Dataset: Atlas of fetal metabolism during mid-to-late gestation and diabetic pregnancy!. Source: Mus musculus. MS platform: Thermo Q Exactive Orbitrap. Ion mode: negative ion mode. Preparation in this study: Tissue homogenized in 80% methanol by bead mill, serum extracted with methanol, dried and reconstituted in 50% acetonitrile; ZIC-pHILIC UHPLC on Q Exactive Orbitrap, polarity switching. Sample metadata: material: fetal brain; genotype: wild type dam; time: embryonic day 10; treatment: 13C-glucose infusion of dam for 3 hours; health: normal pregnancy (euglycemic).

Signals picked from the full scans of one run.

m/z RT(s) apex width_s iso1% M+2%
192.909 631 3.5e4 27 - -
79.956 631 3.2e4 24 - -
184.988 631 3.1e4 135 - -
232.874 631 3.1e4 17 - -
136.951 631 2.9e4 20 - -
254.865 631 2.8e4 21 - -
175.936 631 2.6e4 17 - -
306.997 631 2.5e4 13 - -
238.878 631 2.5e4 14 - -
253.914 631 2.3e4 17 - -
427.995 631 2.3e4 13 - -
330.850 631 2.2e4 13 - -
254.856 631 2.1e4 13 - -
180.942 631 2.1e4 24 - -
312.893 631 2.1e4 24 - -
356.888 631 2.0e4 13 - -
352.832 631 1.9e4 13 - -
314.896 631 1.8e4 24 - -
120.936 631 1.8e4 21 - -
452.875 631 1.5e4 13 - -
358.849 631 1.5e4 17 - -
180.980 631 1.5e4 27 - -
348.902 634 1.2e5 24 15 13
158.933 634 1.1e5 27 - -
96.984 634 7.5e4 24 - -
96.933 634 5.8e4 17 - -
176.932 634 5.5e4 21 - -
288.987 634 5.5e4 17 - -
272.921 634 5.2e4 24 - -
271.924 634 5.0e4 21 - -
131.034 634 4.7e4 28 - -
238.900 634 4.3e4 31 - -
96.962 634 4.3e4 14 - -
224.906 634 3.8e4 28 - -
134.915 634 3.6e4 24 - -
330.891 634 3.6e4 17 - -
260.873 634 3.1e4 17 - -
330.029 634 2.7e4 24 - -
96.946 634 2.5e4 17 - -
137.939 634 2.5e4 422 - -
174.907 634 2.2e4 24 - -
182.980 634 2.2e4 86 - -
96.965 634 2.1e4 17 - -
242.904 634 1.6e4 24 - -
260.882 634 1.5e4 27 - -
286.003 634 1.4e4 21 - -
426.879 634 1.2e4 14 - -
307.985 634 1.2e4 24 - -
184.926 634 8.2e3 59 - -
485.970 638 6.0e4 28 - -
487.977 638 3.5e4 21 - -
486.974 638 3.1e4 21 - -
282.028 638 2.2e4 17 - -
507.939 638 2.1e4 24 - -
236.911 638 1.9e4 28 - -
86.023 638 1.7e4 31 - -
166.997 638 1.6e4 14 - -
252.965 638 1.5e4 28 - -
602.907 638 1.3e4 14 - -
508.941 638 1.2e4 17 - -
336.878 638 1.2e4 27 - -
253.466 638 9.2e3 21 - -
258.881 638 8.8e3 24 - -
111.007 641 1.6e5 21 - -
176.018 641 1.6e5 21 - -
85.028 641 1.0e5 24 - -
504.928 641 1.0e5 28 47 25
131.025 641 9.9e4 21 - -
182.988 641 7.8e4 17 - -
251.961 641 7.7e4 28 31 -
177.022 641 6.0e4 17 - -
442.016 641 5.0e4 24 28 -
112.011 641 4.9e4 21 - -
290.967 641 4.3e4 21 - -
254.991 641 2.9e4 17 - -
86.031 641 2.8e4 17 - -
184.985 641 2.5e4 31 - -
113.014 641 2.1e4 17 - -
294.993 641 1.9e4 21 - -
372.970 641 1.7e4 14 - -
158.008 641 1.7e4 31 - -
254.875 641 1.4e4 34 - -
224.019 641 1.2e4 21 - -
96.994 641 1.1e4 39 - -
509.945 641 1.1e4 17 - -
197.008 641 9.0e3 14 - -
128.070 641 8.5e3 111 - -
189.039 645 9.3e4 18 - -
187.024 645 6.0e4 21 - -
94.992 645 5.8e4 45 - -
194.029 645 4.8e4 21 - -
155.009 645 3.0e4 21 - -
526.909 645 2.0e4 21 - -
195.032 645 1.5e4 28 - -
217.035 645 1.3e4 28 - -
125.023 645 1.0e4 28 - -
209.008 648 1.1e5 14 - -
262.056 648 1.1e5 18 - -
136.014 648 4.2e4 21 - -
252.924 648 4.2e4 28 - -
219.050 648 2.9e4 24 - -
244.046 648 1.6e4 21 - -
234.913 648 1.4e4 24 - -
181.013 648 1.1e4 21 - -
94.982 648 1.1e4 38 - -
192.919 652 4.1e4 84 - -
182.930 652 3.6e4 48 - -
411.089 652 3.5e4 70 - -
157.013 652 3.0e4 18 - -
176.935 652 1.7e4 74 - -
238.910 652 1.4e4 56 - -
134.924 652 1.1e4 85 - -
158.943 655 8.3e4 88 - -
236.921 655 1.8e4 74 - -
189.124 655 1.6e4 21 - -
260.892 655 1.4e4 74 - -
195.991 655 1.2e4 35 - -
154.013 655 1.2e4 14 - -
167.943 655 1.0e4 70 - -
258.903 655 9.7e3 63 - -
220.899 655 8.3e3 70 - -
178.939 655 7.9e3 53 - -
136.990 655 7.9e3 38 - -
154.964 659 2.1e4 21 - -
503.959 659 9.5e3 24 - -
183.003 662 9.3e4 17 - -
481.976 662 7.4e4 32 18 12
139.014 662 7.3e4 21 - -
305.047 662 4.7e4 21 - -
205.034 662 4.1e4 25 - -
251.469 662 3.1e4 32 - -
286.068 662 2.7e4 18 - -
251.041 662 2.6e4 24 - -
343.063 662 2.2e4 104 - -
189.072 662 2.1e4 21 - -
348.042 662 1.9e4 14 - -
402.055 662 1.6e4 14 - -
271.022 662 1.5e4 25 - -
182.945 662 1.4e4 21 - -
210.931 662 1.2e4 63 - -
227.070 662 1.1e4 14 - -
215.064 662 1.1e4 21 - -
266.010 662 9.0e3 74 - -
154.946 666 1.3e5 124 - -
139.998 666 5.3e4 21 - -
326.060 666 5.1e4 18 - -
171.074 666 2.2e4 28 - -
233.924 666 2.0e4 101 - -
214.939 666 1.6e4 78 - -
503.943 666 1.5e4 28 - -
205.050 666 1.4e4 28 - -
188.092 666 1.4e4 145 - -
240.889 666 1.3e4 91 - -
203.019 666 1.1e4 18 - -
166.077 666 1.0e4 139 - -
295.037 666 9.2e3 14 - -
210.917 666 8.7e3 60 - -
304.061 669 5.4e4 18 - -
274.906 669 9.7e3 70 - -
96.943 669 9.2e3 46 - -
328.058 669 9.1e3 77 - -
232.924 673 1.3e5 121 - -
224.915 673 4.9e4 85 - -
196.928 673 3.2e4 81 - -
313.930 673 2.6e4 74 - -
95.004 673 2.2e4 31 - -
422.087 673 2.2e4 18 - -
155.946 673 1.4e4 103 - -
234.921 673 1.3e4 60 - -
370.020 673 1.3e4 32 - -
305.994 673 1.2e4 70 - -
185.044 673 1.1e4 123 - -
215.092 673 9.1e3 32 - -
207.004 673 9.0e3 32 - -
164.034 673 8.6e3 286 - -
173.956 676 1.1e5 127 15 -
198.015 676 2.8e4 18 - -
464.097 676 1.7e4 18 - -
126.030 676 1.6e4 28 - -
307.995 676 1.3e4 74 - -
187.119 676 1.3e4 25 - -
172.896 676 1.3e4 87 - -
332.896 676 9.5e3 67 - -
408.890 676 9.0e3 28 - -
248.023 676 8.3e3 18 - -
187.060 676 7.8e3 180 - -
174.954 680 7.3e4 127 - -
310.902 680 2.7e4 74 - -
264.908 680 1.8e4 77 - -
116.982 680 1.7e4 28 - -
189.003 680 1.2e4 14 - -
94.976 680 1.1e4 169 - -
280.873 680 1.1e4 70 - -
414.844 680 9.1e3 46 - -
181.958 680 9.0e3 56 - -
99.044 680 8.2e3 60 - -
159.113 683 2.0e4 25 - -
189.958 683 1.3e4 77 - -
288.886 683 8.7e3 42 - -
242.872 687 1.4e5 21 - -
